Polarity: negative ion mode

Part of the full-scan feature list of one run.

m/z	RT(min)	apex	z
172.830	13.29	2.8e1	-
421.223	13.29	9.1e0	-
150.901	13.29	5.1e0	-
170.832	13.30	3.7e1	-
141.862	13.31	4.1e0	-
309.171	13.32	1.8e1	-
162.839	13.32	1.4e1	-
127.869	13.32	1.0e1	-
114.935	13.33	1.9e1	-
353.211	13.33	9.2e0	-
101.930	13.33	9.1e0	-
199.844	13.34	1.7e1	-
486.279	13.34	2.7e1	-
174.830	13.34	1.5e1	-
270.861	13.34	7.1e0	-
174.823	13.35	1.3e1	-
311.159	13.36	3.2e1	-
118.931	13.36	7.5e0	-
112.983	13.37	8.1e0	-
184.861	13.38	7.1e0	-
110.939	13.39	5.1e0	-
172.826	13.40	3.3e1	-
137.004	13.40	2.8e1	-
168.835	13.40	2.4e1	-
113.924	13.41	8.4e0	-
160.841	13.43	1.6e1	-
293.171	13.44	1.4e1	-
637.147	13.44	1.0e1	-
134.894	13.45	3.4e1	-
112.985	13.45	1.0e1	-
127.873	13.45	7.4e0	-
162.976	13.45	6.1e0	-
299.246	13.45	5.1e0	-
234.816	13.46	1.2e1	-
743.471	13.46	7.1e0	-
263.155	13.47	1.4e1	-
101.936	13.47	9.1e0	-
326.175	13.47	5.1e0	-
197.852	13.48	7.1e0	-
112.981	13.49	1.4e1	-
114.939	13.49	1.2e1	-
127.906	13.49	4.1e0	-
136.889	13.50	2.1e1	-
125.926	13.50	1.9e1	-
486.281	13.50	1.7e1	-
127.866	13.50	9.1e0	-
344.851	13.50	5.6e0	-
202.925	13.50	4.1e0	-
118.923	13.51	1.1e1	-
182.853	13.51	6.2e0	-
195.803	13.52	1.3e1	-
207.831	13.52	7.9e0	-
162.834	13.53	1.5e1	-
293.175	13.53	1.2e1	-
146.932	13.53	7.0e0	-
132.869	13.53	4.9e0	-
125.870	13.55	1.0e1	-
122.897	13.55	5.1e0	-
1027.283	13.55	3.0e0	-
339.191	13.56	1.3e1	-
138.886	13.57	6.1e0	-
117.924	13.58	2.6e1	-
325.173	13.58	2.0e1	-
114.928	13.58	1.2e1	-
637.150	13.58	9.8e0	-
136.886	13.59	1.8e1	-
161.858	13.59	1.1e1	-
120.895	13.59	5.1e0	-
532.723	13.59	3.0e0	-
681.432	13.60	9.1e0	-
592.617	13.60	3.0e0	-
311.164	13.61	2.0e1	-
144.924	13.61	1.1e1	-
199.848	13.61	2.8e1	-
162.980	13.61	8.9e0	-
263.159	13.62	1.3e1	-
405.262	13.63	2.9e1	-
144.918	13.63	1.2e1	-
421.216	13.63	1.2e1	-
325.180	13.64	2.0e1	-
128.924	13.64	5.1e0	-
195.860	13.64	5.1e0	-
216.845	13.65	1.1e1	-
161.861	13.66	1.5e1	-
200.849	13.66	1.4e1	-
153.865	13.66	6.1e0	-
101.932	13.67	1.1e1	-
118.921	13.67	1.0e1	-
137.005	13.68	2.7e1	-
425.247	13.69	5.1e0	-
236.809	13.69	3.1e0	-
195.805	13.70	1.2e1	-
163.858	13.70	8.1e0	-
405.256	13.71	2.7e1	-
293.173	13.71	1.6e1	-
113.921	13.71	1.0e1	-
199.848	13.72	2.3e1	-
172.828	13.72	3.6e1	-
265.141	13.72	8.1e0	-
162.981	13.73	5.1e0	-
353.192	13.74	1.7e1	-
137.007	13.75	2.8e1	-
681.446	13.75	7.1e0	-
969.256	13.75	3.0e0	-
197.807	13.76	1.5e1	-
263.163	13.76	1.2e1	-
172.832	13.77	2.8e1	-
113.930	13.77	8.4e0	-
136.889	13.78	2.4e1	-
125.924	13.78	1.7e1	-
200.851	13.78	1.6e1	-
325.184	13.78	1.4e1	-
168.837	13.80	2.4e1	-
174.866	13.80	1.5e1	-
465.297	13.80	9.1e0	-
405.265	13.81	3.1e1	-
713.174	13.81	1.3e1	-
216.846	13.81	1.2e1	-
185.856	13.81	4.1e0	-
325.175	13.82	2.1e1	-
125.868	13.82	6.1e0	-
174.831	13.83	2.1e1	-
163.864	13.83	9.4e0	-
354.195	13.83	5.1e0	-
199.799	13.83	7.1e0	-
153.863	13.83	4.1e0	-
405.258	13.84	2.6e1	-
353.197	13.85	1.9e1	-
200.846	13.85	1.7e1	-
339.199	13.86	1.0e1	-
429.787	13.86	8.1e0	-
112.984	13.88	1.5e1	-
101.928	13.88	1.2e1	-
210.821	13.89	1.2e1	-
168.832	13.89	2.5e1	-
113.922	13.90	1.4e1	-
263.156	13.90	6.7e0	-
118.922	13.91	1.1e1	-
153.866	13.91	6.1e0	-
354.201	13.91	5.1e0	-
114.932	13.92	1.9e1	-
160.839	13.92	1.1e1	-
311.162	13.93	1.3e1	-
681.434	13.93	1.2e1	-
126.924	13.93	4.1e0	-
197.848	13.94	7.1e0	-
172.831	13.94	3.3e1	-
135.896	13.94	7.1e0	-
118.927	13.95	1.1e1	-
293.176	13.97	1.7e1	-
125.929	13.99	1.9e1	-
216.850	13.99	1.5e1	-
683.446	14.00	1.2e1	-
102.941	14.00	8.1e0	-
309.171	14.00	8.1e0	-
118.990	14.00	3.0e0	-
117.926	14.02	3.1e1	-
159.873	14.03	8.1e0	-
167.860	14.03	4.1e0	-
163.873	14.04	6.1e0	-
199.847	14.05	3.0e1	-
168.831	14.05	2.4e1	-
184.855	14.05	9.3e0	-
485.266	14.05	2.9e1	-
128.926	14.05	6.1e0	-
183.844	14.05	3.0e0	-
311.157	14.08	7.1e0	-
162.974	14.08	5.1e0	-
113.923	14.09	1.2e1	-
135.893	14.10	1.2e1	-
178.860	14.10	1.1e1	-
118.896	14.10	7.1e0	-
174.830	14.11	1.9e1	-
114.929	14.11	1.3e1	-
263.158	14.11	8.8e0	-
123.902	14.11	5.1e0	-
117.924	14.13	3.4e1	-
125.925	14.14	2.0e1	-
101.928	14.14	1.6e1	-
126.931	14.15	5.1e0	-
485.271	14.16	3.0e1	-
293.170	14.16	1.4e1	-
270.863	14.16	7.1e0	-
200.855	14.17	2.2e1	-
353.198	14.17	1.3e1	-
236.824	14.17	4.1e0	-
112.985	14.18	1.0e1	-
183.012	14.18	8.1e0	-
118.928	14.19	1.1e1	-
102.949	14.19	7.5e0	-
182.861	14.20	1.1e1	-
160.842	14.22	1.4e1	-
201.858	14.24	7.1e0	-
174.855	14.25	1.7e1	-
155.866	14.26	5.1e0	-
743.469	14.27	1.2e1	-
154.942	14.27	5.1e0	-
405.259	14.28	2.8e1	-
200.855	14.28	2.1e1	-
163.865	14.29	1.2e1	-
